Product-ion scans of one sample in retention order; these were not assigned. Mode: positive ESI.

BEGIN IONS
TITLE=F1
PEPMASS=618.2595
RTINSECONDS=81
86.1024 23
128.1064 29
132.1010 28
240.1047 33
244.9203 20
258.1280 22
269.9367 21
292.9138 19
294.1545 21
333.9513 28
393.9670 32
413.9778 33
415.9632 38
477.9878 90
539.9158 25
540.0004 100
558.0167 29
604.6663 20
END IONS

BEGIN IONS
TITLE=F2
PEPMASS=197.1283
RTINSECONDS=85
84.0866 14
91.0601 6
94.0449 11
103.0588 16
112.9497 7
120.9451 7
130.0081 5
134.9946 5
137.0613 7
138.9577 21
156.9604 22
157.9580 8
174.9423 7
174.9742 100
175.9778 8
176.9790 16
188.9770 13
194.9890 7
END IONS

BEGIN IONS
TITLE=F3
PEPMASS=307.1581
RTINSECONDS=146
100.0807 14
110.0738 53
120.0859 18
137.1093 100
147.1127 16
156.0786 24
157.0768 22
205.1650 14
220.1828 18
221.1036 18
221.1625 54
249.1601 13
262.1909 14
263.9057 25
264.2048 67
265.2061 12
266.1848 47
267.1898 15
END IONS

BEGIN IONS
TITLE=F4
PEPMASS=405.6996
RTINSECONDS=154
84.0840 7
129.1064 13
136.0780 100
137.0841 7
147.1147 9
158.1041 7
186.0889 9
197.1295 9
204.1382 9
211.1094 7
216.1011 7
217.0919 7
240.1331 13
262.1378 10
283.1361 7
319.1613 8
374.1288 7
380.8776 8
END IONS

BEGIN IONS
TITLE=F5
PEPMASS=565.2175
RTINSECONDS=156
134.1007 75
138.0490 6
145.0461 8
147.0811 6
186.0812 6
195.1122 11
196.0960 8
197.1284 100
198.1378 7
205.0488 6
223.1043 6
247.1217 11
315.1206 10
352.1459 6
366.1687 6
385.1623 21
546.2007 7
562.9734 6
END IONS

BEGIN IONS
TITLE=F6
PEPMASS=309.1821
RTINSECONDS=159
84.0501 18
84.0874 20
86.1022 32
102.0571 20
115.0894 27
116.0750 33
120.0827 22
158.0930 21
173.1290 100
175.1201 87
201.1248 67
226.1195 19
227.1033 32
252.1026 20
257.0345 18
269.1212 39
287.1331 31
304.1625 27
END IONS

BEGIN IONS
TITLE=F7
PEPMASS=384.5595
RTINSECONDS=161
110.0765 11
129.1047 7
136.0632 100
137.0629 19
142.0924 9
150.0585 12
156.0758 10
166.0909 7
211.1557 7
212.1405 7
220.9928 8
238.0543 7
244.1740 9
257.0053 9
275.0178 7
279.1482 8
336.9728 9
379.0361 15
END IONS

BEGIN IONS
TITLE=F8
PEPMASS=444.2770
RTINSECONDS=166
84.0857 11
86.1010 37
87.1072 11
107.0525 18
110.0725 12
130.0519 70
136.0785 15
147.0782 100
183.0779 8
183.1516 9
184.0630 10
185.1329 10
191.0416 8
199.1799 71
200.1894 16
201.0827 20
218.1148 41
227.1765 22
END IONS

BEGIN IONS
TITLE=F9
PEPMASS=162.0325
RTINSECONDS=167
80.9458 6
89.0447 31
90.0468 5
107.0528 6
114.0373 4
115.0489 9
116.0523 100
116.9417 4
117.0381 11
117.0565 32
133.0553 14
134.0634 39
135.0455 4
143.0409 13
144.0469 63
145.0532 6
148.0466 4
END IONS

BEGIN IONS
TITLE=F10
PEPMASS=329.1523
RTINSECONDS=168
120.0836 3
134.0623 4
162.0571 100
163.0614 12
164.0722 5
202.0184 4
208.0610 29
209.0627 5
220.0286 6
236.0227 5
238.0369 9
246.0073 11
254.0331 16
256.0485 18
264.0179 10
282.0272 54
283.0339 6
300.0369 24
END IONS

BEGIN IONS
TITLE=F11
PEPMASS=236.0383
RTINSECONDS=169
107.0529 8
116.0537 8
134.0594 5
136.0780 12
144.0440 12
146.0627 12
162.0567 100
163.0609 10
164.0692 21
179.1171 5
200.0027 8
202.0139 13
210.0431 10
215.9576 5
218.0116 5
220.0245 16
228.0129 9
228.0606 6
END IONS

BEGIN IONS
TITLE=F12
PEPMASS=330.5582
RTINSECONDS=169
134.0638 3
162.0573 100
163.0600 10
200.0044 3
208.0613 30
209.0625 4
218.0127 2
220.0275 4
236.0236 2
238.0401 12
246.0076 12
254.0324 8
256.0481 12
264.0170 10
282.0277 46
283.0336 5
300.0381 19
301.0390 2
END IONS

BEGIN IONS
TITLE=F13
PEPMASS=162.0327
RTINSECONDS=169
89.0429 21
105.0394 3
105.0594 6
107.0522 9
115.0451 4
116.0538 100
117.0527 6
126.0372 4
133.0568 14
134.0303 4
134.0632 43
137.0294 4
143.0377 8
144.0474 55
145.0508 21
146.0677 7
148.0083 5
160.0445 11
END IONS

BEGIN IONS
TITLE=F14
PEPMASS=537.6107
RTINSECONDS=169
162.0571 20
163.0603 5
190.0517 7
208.0613 100
209.0644 12
244.1294 3
251.1087 2
282.0236 9
331.0580 2
453.0584 26
454.0624 8
457.0765 2
471.0667 18
472.0719 4
END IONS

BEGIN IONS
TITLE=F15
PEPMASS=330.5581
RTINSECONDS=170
134.0622 3
162.0562 100
163.0592 11
190.0500 6
202.0192 5
208.0602 7
210.0426 4
220.0264 3
228.0534 5
238.0376 10
246.0072 9
254.0345 5
256.0480 19
257.0500 3
264.0168 11
282.0276 53
283.0299 5
300.0354 8
END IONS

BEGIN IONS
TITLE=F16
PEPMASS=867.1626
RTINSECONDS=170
208.0613 10
453.0580 100
454.0619 25
455.0634 5
471.0698 39
472.0724 8
660.1111 2
698.0577 3
END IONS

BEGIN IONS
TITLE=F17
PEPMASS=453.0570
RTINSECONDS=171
158.0982 7
162.0571 26
190.0506 6
202.0124 6
220.0241 5
228.0565 11
236.0012 4
238.0389 13
245.1869 6
246.0065 24
254.0356 8
256.0477 26
264.0183 27
265.0223 5
282.0285 100
283.0310 16
300.0369 21
453.0547 6
END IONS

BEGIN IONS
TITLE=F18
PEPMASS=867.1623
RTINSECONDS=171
208.0598 12
282.0293 3
453.0581 100
454.0619 22
455.0654 3
471.0689 33
472.0737 9
660.1161 2
698.0589 2
END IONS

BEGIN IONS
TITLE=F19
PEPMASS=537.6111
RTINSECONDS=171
162.0561 43
163.0611 4
190.0504 37
191.0543 4
208.0610 100
209.0637 7
282.0266 12
300.0389 3
453.0576 68
454.0628 16
455.0615 3
471.0710 29
472.0700 5
END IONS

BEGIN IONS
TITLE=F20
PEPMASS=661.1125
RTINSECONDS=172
162.0564 15
190.0533 6
208.0604 23
246.0083 7
264.0182 6
265.0185 3
266.0176 2
282.0271 61
283.0310 11
300.0371 15
453.0586 100
454.0615 22
455.0656 5
471.0681 34
472.0725 10
END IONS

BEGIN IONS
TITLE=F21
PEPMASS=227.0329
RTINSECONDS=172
106.0665 4
116.0499 12
134.0625 25
135.0689 6
144.0484 18
162.0576 100
163.0581 8
174.0254 9
174.9845 6
184.0110 5
192.0331 4
200.0035 8
202.0152 12
208.0270 5
210.0410 18
211.0439 4
220.0286 14
224.0241 4
END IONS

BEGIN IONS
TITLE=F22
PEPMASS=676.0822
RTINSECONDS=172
162.0559 37
173.1273 11
190.0496 14
208.0620 16
213.1273 19
270.1139 12
378.0251 17
381.0578 10
396.0309 31
397.0381 14
399.0558 17
423.0266 37
424.0425 17
425.0530 10
451.0205 24
469.0318 100
470.0359 58
470.2040 10
END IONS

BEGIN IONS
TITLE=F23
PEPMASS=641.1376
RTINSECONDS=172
156.0738 2
162.0568 8
190.0492 25
192.0444 3
202.0258 2
208.0597 100
209.0635 11
213.1262 4
230.0423 20
300.1546 2
437.0789 6
437.1766 2
453.0574 61
454.0624 10
455.0581 4
457.0467 2
471.0693 15
472.0720 6
END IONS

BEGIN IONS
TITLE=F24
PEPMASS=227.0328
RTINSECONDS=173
86.1008 5
98.9823 4
116.0567 9
134.0630 10
136.0816 5
144.0446 19
162.0560 100
163.0593 12
164.0652 4
167.9636 4
172.0064 5
174.0289 4
174.9864 4
184.9610 5
192.0321 7
208.0348 5
210.0404 14
220.0303 7
END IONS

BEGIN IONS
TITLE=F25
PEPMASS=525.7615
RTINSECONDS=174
156.0789 23
171.1515 68
172.1519 20
199.1405 31
200.1471 8
201.1252 7
208.0589 11
229.0985 8
235.1201 23
237.1277 8
238.0799 7
246.1458 9
253.1275 100
254.1341 14
264.0981 8
267.0610 7
284.0821 7
501.1923 11
END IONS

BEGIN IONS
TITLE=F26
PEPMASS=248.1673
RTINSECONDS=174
110.0764 35
134.0610 6
138.0600 5
144.0491 11
156.0785 62
162.0564 100
163.0591 11
174.0228 9
184.0101 5
192.0358 12
198.1009 5
202.0204 14
210.0444 12
220.0301 7
228.0541 25
238.0406 21
239.0444 8
246.0082 10
END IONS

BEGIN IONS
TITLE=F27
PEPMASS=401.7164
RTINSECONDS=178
86.1008 8
102.0599 9
115.0532 9
130.0878 17
136.0741 7
141.1039 12
147.1154 13
156.1066 14
183.1132 15
187.0732 10
201.0862 10
201.1240 100
202.1293 12
215.1376 8
229.1179 8
244.0928 49
258.1052 9
315.1285 22
END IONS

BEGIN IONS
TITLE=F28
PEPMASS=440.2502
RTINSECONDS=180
107.0520 18
110.0735 24
112.1171 13
147.0457 38
177.0532 14
203.1180 13
206.1176 12
246.1124 56
247.1132 12
253.0855 53
254.0838 16
352.1519 100
353.1534 37
369.1758 61
370.1800 31
423.2315 25
424.2315 12
440.2525 43
END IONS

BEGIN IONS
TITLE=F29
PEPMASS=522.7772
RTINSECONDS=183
131.1207 8
147.0766 7
147.1229 6
162.0523 6
171.1559 6
183.1485 7
197.1283 6
199.0708 6
200.1006 5
213.1240 6
225.1163 11
242.1501 19
279.1316 100
280.1324 12
294.2154 11
337.2029 7
439.1885 6
521.2136 6
END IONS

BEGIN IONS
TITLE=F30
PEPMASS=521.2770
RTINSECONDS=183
84.0853 4
86.1013 5
110.0725 6
131.1204 16
136.0816 6
157.1367 6
208.0987 7
214.1530 7
225.1049 9
242.1500 20
244.1285 4
279.1327 100
280.1372 14
281.1361 7
307.1006 5
315.0631 5
339.0955 5
359.1849 9
END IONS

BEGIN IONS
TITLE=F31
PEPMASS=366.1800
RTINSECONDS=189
104.0570 24
110.0742 100
136.0822 25
141.1050 13
146.0623 19
166.0605 12
172.1159 29
181.1087 28
192.0744 28
193.0827 11
209.1027 47
217.1367 39
235.1175 20
278.1943 12
279.1341 84
280.1337 15
304.1724 31
322.1847 53
END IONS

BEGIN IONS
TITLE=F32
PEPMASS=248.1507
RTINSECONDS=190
84.0865 5
103.0595 5
107.0518 9
112.1155 22
113.0759 10
119.0524 5
120.0604 6
131.0512 6
155.1203 46
156.1233 7
179.0878 10
182.0711 6
197.0981 5
210.0674 12
211.0739 11
225.0904 100
226.0931 16
229.2038 5
END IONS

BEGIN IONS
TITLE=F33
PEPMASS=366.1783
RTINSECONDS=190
86.1028 10
104.0586 20
110.0740 100
130.0898 9
136.0837 23
146.0625 11
172.1162 29
181.1111 12
192.0806 32
193.0796 9
209.1043 35
217.1373 35
278.1976 9
279.1315 49
280.1395 9
287.1565 8
304.1751 18
322.1832 21
END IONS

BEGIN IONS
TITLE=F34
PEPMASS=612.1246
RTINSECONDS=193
146.0621 7
174.0556 5
192.0642 4
230.0096 8
230.1168 3
240.0540 2
248.0210 17
266.0320 100
267.0366 13
284.0437 17
285.0463 2
289.0540 3
421.0199 4
421.0680 92
422.0708 19
423.0620 3
439.0772 23
440.0888 6
END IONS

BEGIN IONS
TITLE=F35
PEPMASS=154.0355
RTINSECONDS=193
78.0503 4
102.0508 9
104.0560 3
116.0503 4
117.0628 10
118.0459 5
118.0665 4
119.0486 4
126.0490 3
128.0520 54
129.0588 100
130.0672 21
132.0457 35
133.0557 30
143.0239 4
145.0501 3
146.0218 4
146.0624 35
END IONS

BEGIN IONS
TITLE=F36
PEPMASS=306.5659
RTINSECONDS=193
128.0513 5
146.0618 100
147.0644 10
174.0544 6
186.0221 7
192.0652 5
202.0177 4
220.0275 9
222.0406 6
230.0119 12
236.0468 5
238.0382 35
240.0539 23
248.0231 12
256.0493 3
266.0343 49
267.0438 3
284.0440 8
END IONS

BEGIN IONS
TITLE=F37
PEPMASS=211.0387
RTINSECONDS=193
84.9664 6
91.0617 8
105.0398 4
118.0685 5
128.0541 33
129.0541 8
132.0456 7
146.0623 100
147.0634 13
163.0613 5
176.0223 5
176.9789 5
184.0063 26
185.0091 5
186.0239 10
200.0608 4
202.0199 13
203.0146 5
END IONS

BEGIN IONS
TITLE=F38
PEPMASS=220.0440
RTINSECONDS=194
89.0446 9
107.0516 7
118.0675 7
120.0871 18
123.0473 8
128.0511 8
132.0429 9
144.0797 7
146.0628 100
148.9673 7
162.0554 7
171.1184 6
176.9783 9
184.0065 26
184.0777 9
188.9753 15
191.0388 9
202.0175 17
END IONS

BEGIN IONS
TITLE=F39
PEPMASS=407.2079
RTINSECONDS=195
84.0866 24
86.1016 23
102.0595 20
120.0828 85
129.1057 31
130.0887 39
136.0773 100
147.1149 52
173.1298 45
183.1099 27
201.1247 38
214.0442 31
229.1170 25
246.1236 26
247.1063 85
274.1144 28
294.1785 46
403.1589 38
END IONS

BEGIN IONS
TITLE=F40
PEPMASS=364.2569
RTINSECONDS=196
84.0863 21
94.0794 9
107.0537 20
120.0839 28
121.0668 11
123.0518 10
127.1263 17
128.0606 9
128.1100 100
136.0779 26
149.0022 9
156.1043 9
176.0738 9
199.1774 13
206.1195 20
220.1259 18
251.1002 11
323.8667 9
END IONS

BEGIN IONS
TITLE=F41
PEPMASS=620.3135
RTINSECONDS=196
180.1036 34
197.1233 19
201.1231 30
206.1234 35
213.1176 15
222.1144 25
331.9660 15
393.9691 26
455.9907 19
471.2684 17
475.9906 22
477.9850 30
536.2724 35
540.0015 100
548.2644 15
558.0118 30
566.2764 15
620.3109 30
END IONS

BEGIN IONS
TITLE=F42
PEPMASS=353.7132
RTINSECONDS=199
84.0533 9
91.0579 9
110.0748 52
130.0671 19
150.0565 12
152.1102 8
156.0779 100
157.0771 9
183.1488 28
196.1466 46
197.1303 47
211.1439 37
214.1563 17
224.1361 8
255.1509 17
281.1270 12
287.1180 12
305.1288 11
END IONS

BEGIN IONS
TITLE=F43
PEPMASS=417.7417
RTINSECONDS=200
84.0498 15
86.0991 17
110.0753 31
129.0699 9
136.0758 8
156.0781 100
163.0370 10
178.1315 9
183.1498 15
211.1462 20
216.1235 25
224.1590 10
237.1367 10
239.1170 19
240.0963 13
253.1389 31
255.1440 22
352.1945 11
END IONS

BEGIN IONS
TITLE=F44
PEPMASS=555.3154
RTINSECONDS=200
116.0735 12
120.0847 15
129.1055 12
155.0844 16
181.0930 13
184.0746 17
199.1077 20
201.0987 27
212.0700 18
213.0929 17
228.1358 10
229.0936 36
244.1621 21
328.1576 23
329.1611 10
390.2083 14
553.3016 100
555.3108 22
END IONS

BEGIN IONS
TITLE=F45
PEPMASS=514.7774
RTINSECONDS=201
86.1008 17
143.1201 54
157.1349 24
171.1145 100
172.1171 11
175.1212 13
206.1207 14
212.1425 12
217.1386 45
239.1751 15
245.1299 19
255.1444 11
261.0886 25
272.1680 23
284.1964 40
369.1886 15
386.2073 12
485.2803 33
END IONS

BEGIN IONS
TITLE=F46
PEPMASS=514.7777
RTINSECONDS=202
86.1029 25
120.0827 17
143.1189 69
157.1360 19
169.1329 17
171.1154 100
206.1172 37
217.1382 41
239.1756 20
255.1436 24
262.1282 15
272.1679 16
277.1889 45
284.1950 37
294.2157 46
349.1474 16
374.1713 17
485.2767 25
END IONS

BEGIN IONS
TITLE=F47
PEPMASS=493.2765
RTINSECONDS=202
100.0789 11
110.0751 13
116.0742 9
119.0526 17
136.0773 9
147.1139 8
155.1185 41
156.1226 9
193.1106 14
212.1764 13
229.2052 25
251.0674 21
265.0851 100
266.0876 19
322.1435 8
419.1998 10
450.2328 9
493.2768 76
END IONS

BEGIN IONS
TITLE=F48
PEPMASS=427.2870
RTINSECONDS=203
115.0585 7
116.0754 13
120.0805 12
130.0703 11
139.0882 8
153.0716 7
162.0891 11
165.1238 7
169.1343 11
183.0988 7
185.1667 27
186.0927 8
195.1108 8
197.1316 9
199.1105 8
215.1397 100
216.1402 10
217.1412 7
END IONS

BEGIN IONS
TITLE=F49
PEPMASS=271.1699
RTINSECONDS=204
107.0534 100
108.0579 21
112.1175 43
120.0845 18
121.0674 18
133.1081 18
135.0449 21
148.0562 14
150.0709 58
155.1221 39
163.0737 32
165.0938 30
166.0876 14
175.0355 13
191.0708 58
197.1291 12
206.1203 29
229.2037 13
END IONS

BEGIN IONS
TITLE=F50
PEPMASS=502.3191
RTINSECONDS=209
86.1026 22
107.0528 18
130.0910 35
136.0777 27
155.1189 23
171.1124 50
173.1304 71
201.1232 22
205.1299 18
206.1187 100
207.1219 20
212.1426 22
228.1320 21
231.1679 36
240.1339 29
254.1488 85
272.1591 60
325.2230 22
END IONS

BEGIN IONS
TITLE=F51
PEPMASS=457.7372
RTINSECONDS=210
86.1013 35
110.0750 38
120.0844 36
156.0781 74
157.1351 95
185.1293 100
185.1627 14
200.1427 9
219.1488 39
229.1552 18
236.0669 10
247.1443 24
252.1067 12
253.0925 15
270.1189 32
284.1953 10
368.1166 15
385.1452 21
END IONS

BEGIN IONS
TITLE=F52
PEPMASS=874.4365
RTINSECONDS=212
186.1278 18
214.1195 51
257.0915 10
263.1380 51
300.1265 22
313.1841 37
382.1713 19
391.1970 14
399.1957 38
400.2008 10
427.2294 24
484.2459 22
501.2753 24
594.2873 18
595.2842 36
596.2855 18
612.3074 100
613.3057 36
END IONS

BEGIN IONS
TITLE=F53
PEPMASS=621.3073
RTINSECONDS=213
116.0742 27
120.0846 25
129.1078 14
251.1405 20
263.1375 61
277.1560 18
279.1361 24
293.1414 18
295.1673 29
313.1713 23
323.1595 32
393.9665 20
440.2127 16
475.9936 19
477.9858 25
540.0051 100
541.0156 16
558.0179 27
END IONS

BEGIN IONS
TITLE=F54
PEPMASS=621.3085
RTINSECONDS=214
116.0761 26
136.0776 20
263.1385 100
265.1528 58
266.1566 20
277.1527 16
279.1335 21
293.1462 27
295.1638 58
313.1756 17
323.1566 36
331.1882 15
341.1687 17
455.9879 23
475.9892 23
477.9885 38
540.0003 86
558.0128 15
END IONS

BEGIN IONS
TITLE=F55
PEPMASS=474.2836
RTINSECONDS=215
86.1008 26
110.0778 19
131.1245 29
156.0767 55
197.1325 20
206.1186 99
211.1454 21
214.1530 28
225.1267 17
230.1561 20
236.1267 24
237.1353 18
242.1507 100
255.1459 24
455.2529 43
465.2765 35
472.2758 97
474.2885 18
END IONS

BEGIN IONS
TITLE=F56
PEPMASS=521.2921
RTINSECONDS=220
100.0807 9
116.0740 25
118.0898 67
119.0923 10
120.0831 14
206.1175 87
207.1192 11
211.1443 17
220.1318 12
231.1704 100
232.1702 8
233.1705 5
259.1638 36
260.1665 9
263.1382 30
277.1905 15
406.2324 5
425.2427 14
END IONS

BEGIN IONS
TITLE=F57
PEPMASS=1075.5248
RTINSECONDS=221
204.0856 8
229.1543 8
264.1530 8
288.0878 7
298.1296 8
390.1585 8
411.2085 8
447.2227 7
462.7346 7
500.2600 8
576.2686 46
577.2766 12
691.2984 9
797.4052 62
798.4058 29
891.2710 7
1028.7268 7
1075.5352 100
END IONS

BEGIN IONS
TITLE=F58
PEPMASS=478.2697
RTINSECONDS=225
86.1001 5
101.0763 4
116.0750 29
117.0758 2
120.0844 29
121.0900 2
130.0626 2
136.0752 3
142.1242 4
143.1217 2
187.1449 100
188.1485 8
215.1395 18
233.1606 3
263.1405 19
264.1420 3
END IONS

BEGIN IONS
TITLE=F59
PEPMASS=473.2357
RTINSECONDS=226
84.0493 14
86.1019 21
107.0542 20
114.1062 20
116.0756 26
120.0831 39
131.1308 18
169.1368 14
172.1149 41
187.1460 34
215.1402 14
217.1381 20
229.1563 100
230.1526 16
255.1016 60
297.1096 70
315.1202 33
473.2345 30
END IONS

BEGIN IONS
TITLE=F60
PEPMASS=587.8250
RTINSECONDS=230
86.1016 6
116.0733 3
130.0882 4
143.1169 4
147.1131 14
187.1455 100
188.1465 12
213.1276 3
215.1391 19
260.1954 6
344.1186 3
360.1557 3
373.2802 7
457.1974 5
470.2468 4
504.3276 5
506.2295 3
585.3066 3
END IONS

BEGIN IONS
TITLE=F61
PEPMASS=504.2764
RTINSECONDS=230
84.0521 11
86.1035 9
120.0840 17
130.0695 12
136.0789 19
156.0786 17
169.1356 17
173.1252 20
196.1433 38
197.1277 72
214.1550 49
217.1313 9
229.1468 11
263.1395 100
264.1387 19
416.2680 19
462.2665 12
504.2791 26
END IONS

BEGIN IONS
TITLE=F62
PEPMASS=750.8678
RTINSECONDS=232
156.0782 21
173.1296 100
201.1261 79
269.1600 17
288.1531 23
289.1106 15
340.1989 33
384.1877 30
472.2165 16
489.1996 20
489.2317 15
525.2283 14
542.2549 25
560.2637 22
604.2097 18
697.3988 30
698.4299 14
750.8697 27
END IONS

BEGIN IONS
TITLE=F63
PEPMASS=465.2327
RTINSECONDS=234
107.0542 6
110.0746 6
130.0678 4
136.0817 8
157.0776 4
159.0894 4
217.1348 4
230.0762 5
244.0950 7
258.1074 5
272.0783 7
316.1413 7
348.1604 4
361.1456 6
379.1625 5
391.2231 5
452.1857 5
465.2327 100
END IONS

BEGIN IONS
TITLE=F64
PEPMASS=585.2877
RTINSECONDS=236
86.1013 3
116.0736 3
120.0836 8
122.0641 7
126.0607 4
138.0568 17
148.0432 3
166.0516 100
167.0553 10
181.0951 3
251.1390 3
263.1400 3
277.1555 3
279.1337 3
295.1620 20
296.1654 6
541.2631 10
585.2919 17
END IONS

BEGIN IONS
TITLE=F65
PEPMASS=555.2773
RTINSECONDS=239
86.1024 5
110.0764 6
116.0714 6
120.0833 5
136.0408 100
137.0437 9
171.1143 5
177.0558 4
183.1137 4
183.1485 4
221.1300 18
265.1533 33
310.0910 5
465.1993 4
470.3216 6
511.2511 14
512.2513 6
555.2800 16
END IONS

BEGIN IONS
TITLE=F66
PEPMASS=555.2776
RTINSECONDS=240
110.0737 8
116.0733 8
130.0868 7
136.0416 100
137.0444 16
138.0711 6
147.1166 9
159.0921 8
186.0774 7
187.1407 7
221.1302 14
244.0378 6
245.1166 6
265.1570 19
281.1512 6
332.1453 6
511.2555 9
555.2732 12
END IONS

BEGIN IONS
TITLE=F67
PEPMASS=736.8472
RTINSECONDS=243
130.0685 15
136.0800 9
159.0951 17
241.1527 13
244.1292 10
273.1346 62
274.1352 17
301.1276 49
302.1298 14
353.0975 8
474.2319 100
475.2361 27
487.1891 13
544.2150 10
573.3026 21
574.3123 9
730.2935 13
736.8541 17
END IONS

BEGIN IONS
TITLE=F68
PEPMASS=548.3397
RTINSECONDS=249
120.0830 27
156.0796 60
157.1346 14
159.0900 15
173.1312 13
178.0871 100
178.1222 90
179.0913 16
185.1311 14
229.1523 18
263.1459 23
291.1713 25
291.2101 20
292.1710 16
301.1575 15
319.1643 32
319.1956 24
546.3289 12
END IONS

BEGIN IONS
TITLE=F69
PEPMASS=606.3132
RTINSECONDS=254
107.0533 18
162.0594 14
185.1665 15
206.1167 100
207.1241 19
222.1077 15
263.1421 23
277.1915 84
278.1871 18
359.1580 13
440.2480 61
441.2497 21
442.2673 27
458.2668 49
459.2624 22
500.2057 13
536.2375 13
606.3170 30
END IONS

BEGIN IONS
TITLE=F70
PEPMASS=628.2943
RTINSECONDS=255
86.1039 6
120.0845 13
147.0825 6
175.1181 6
215.1326 9
224.0941 6
228.0578 6
261.1561 6
263.1401 8
342.1312 6
396.1626 10
439.1789 7
441.1660 7
492.1679 6
529.2525 7
554.2478 6
560.2534 6
628.3018 100
END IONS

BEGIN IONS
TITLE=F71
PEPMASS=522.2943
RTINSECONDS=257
86.1042 4
116.0724 5
120.0849 16
136.0791 3
167.0910 5
183.1531 3
201.1329 5
211.1403 4
213.1264 7
229.1554 4
233.1647 14
234.1710 4
261.1615 10
263.1381 100
264.1413 10
279.1617 6
313.1019 3
520.3185 5
END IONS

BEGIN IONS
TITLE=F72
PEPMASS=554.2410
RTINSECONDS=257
86.1014 7
110.0736 6
120.0833 5
136.0799 9
180.1041 6
185.1606 8
192.1079 5
199.1795 5
203.1404 5
229.1551 6
233.1602 6
242.1482 5
458.1758 5
518.2137 15
534.1937 5
536.2383 30
537.2366 13
554.2441 100
END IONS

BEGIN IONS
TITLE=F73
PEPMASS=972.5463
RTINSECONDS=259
242.1559 13
251.1640 10
355.2344 10
355.2586 10
357.2409 10
359.1664 13
374.2024 14
463.1806 10
487.2282 38
560.2653 12
600.3172 16
601.3074 20
618.3160 100
619.3229 34
620.3123 11
713.3969 11
954.5432 12
972.5520 67
END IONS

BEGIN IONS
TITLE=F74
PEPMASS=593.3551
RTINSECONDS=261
86.1001 15
142.1247 13
187.1459 73
215.1393 86
227.1203 13
254.1482 34
263.1394 17
272.1566 30
276.1648 15
344.1781 12
385.2394 16
389.2353 17
481.2760 19
552.2207 16
554.2397 100
555.2488 28
572.2592 54
591.3248 29
END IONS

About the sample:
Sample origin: Mus musculus
Acquired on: maXis 4G
Preparation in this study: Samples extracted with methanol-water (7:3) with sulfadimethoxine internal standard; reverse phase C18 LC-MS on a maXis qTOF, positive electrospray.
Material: feces
Extract: methanol-water (7:3)
Treatment: phenylalanocholic, leucocholic and tyrosocholic acid gavage
Time: time point 3
Title: Bile acids gavage experiment
MassIVE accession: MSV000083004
